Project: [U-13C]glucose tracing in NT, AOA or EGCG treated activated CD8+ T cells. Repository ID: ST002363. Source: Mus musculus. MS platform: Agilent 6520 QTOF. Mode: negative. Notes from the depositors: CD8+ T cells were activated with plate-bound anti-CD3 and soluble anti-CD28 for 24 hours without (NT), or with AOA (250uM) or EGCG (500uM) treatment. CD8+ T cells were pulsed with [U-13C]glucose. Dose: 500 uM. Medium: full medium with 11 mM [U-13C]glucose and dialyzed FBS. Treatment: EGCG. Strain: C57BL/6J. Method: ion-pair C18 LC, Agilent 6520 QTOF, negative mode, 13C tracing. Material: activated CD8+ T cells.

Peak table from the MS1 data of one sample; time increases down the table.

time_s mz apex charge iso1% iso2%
98 285.002 1.5e3 - - -
98 431.013 1.4e3 - - -
98 101.003 1.6e3 - - -
98 138.055 1.4e3 - - -
98 127.004 2.1e3 - - -
98 186.997 1.5e3 - - -
98 269.000 2.5e3 - - -
98 174.999 2.0e3 - - -
98 224.998 2.0e3 - - -
98 299.000 1.6e3 - - -
98 313.001 1.5e3 - - -
98 431.005 1.5e3 - - -
99 363.004 1.6e3 - - -
99 233.007 1.2e3 - - -
99 170.943 1.2e3 - - -
99 481.007 1.2e3 - - -
99 192.993 1.7e3 - - -
99 406.999 1.6e3 - - -
99 221.000 1.4e3 - - -
99 198.995 1.5e3 - - -
99 252.998 1.4e3 - - -
99 680.963 1.2e3 - - -
99 744.956 1.5e3 - - -
99 491.000 1.4e3 - - -
100 630.965 3.1e3 1 12 -
100 357.000 2.8e3 - - -
100 694.960 2.1e3 - - -
100 407.003 1.7e3 - - -
100 230.997 1.6e3 - - -
100 644.967 1.4e3 - - -
100 530.979 3.3e3 - - -
100 580.975 3.0e3 1 19 -
100 408.999 2.4e3 - - -
100 119.035 2.3e3 - - -
100 477.009 1.3e3 - - -
101 339.003 3.4e3 - - -
101 303.002 2.8e3 - - -
101 344.996 2.7e3 - - -
101 280.994 2.3e3 - - -
101 403.008 2.3e3 - - -
101 371.003 2.3e3 - - -
101 330.998 2.2e3 - - -
101 312.997 2.0e3 - - -
101 465.015 1.9e3 - - -
101 451.011 1.8e3 - - -
101 457.012 1.5e3 - - -
101 469.016 1.5e3 - - -
101 202.996 1.3e3 - - -
101 125.021 1.2e3 - - -
101 511.019 1.2e3 - - -
101 355.010 4.3e3 1 10 -
101 262.994 4.3e3 - - -
101 230.992 4.0e3 - - -
101 242.990 3.8e3 - - -
101 256.998 3.6e3 - - -
101 192.992 3.3e3 - - -
101 337.006 3.3e3 - - -
101 274.994 3.2e3 - - -
101 319.000 3.0e3 - - -
101 351.004 2.7e3 - - -
101 387.012 2.7e3 - - -
101 333.011 2.7e3 - - -
101 207.001 2.6e3 - - -
101 325.000 2.5e3 - - -
101 401.007 2.4e3 - - -
101 455.008 2.4e3 - - -
101 353.005 2.3e3 - - -
101 383.009 2.3e3 - - -
101 204.999 2.1e3 - - -
101 367.006 2.0e3 - - -
101 389.003 2.0e3 - - -
101 317.005 2.0e3 - - -
101 271.007 1.9e3 - - -
101 469.010 1.9e3 - - -
101 349.007 1.8e3 - - -
101 251.006 1.8e3 - - -
101 365.009 1.7e3 - - -
101 267.000 1.7e3 - - -
101 210.999 1.5e3 - - -
101 447.015 1.4e3 - - -
101 299.005 1.4e3 - - -
101 429.011 1.3e3 - - -
101 151.023 1.3e3 - - -
101 497.018 1.3e3 - - -
101 216.995 1.3e3 - - -
101 507.011 1.1e3 1 29 -
101 301.002 3.3e3 - - -
101 305.009 3.0e3 - - -
101 473.282 2.1e3 - - -
101 537.012 1.3e3 - - -
101 495.012 1.1e3 - - -
101 212.997 2.2e3 - - -
101 399.014 1.6e3 - - -
101 253.003 1.6e3 - - -
101 413.009 1.5e3 - - -
101 270.037 2.4e3 - - -
101 185.081 1.7e3 - - -
101 235.002 1.2e3 - - -
101 495.016 1.2e3 - - -
102 273.014 4.2e3 1 25 -
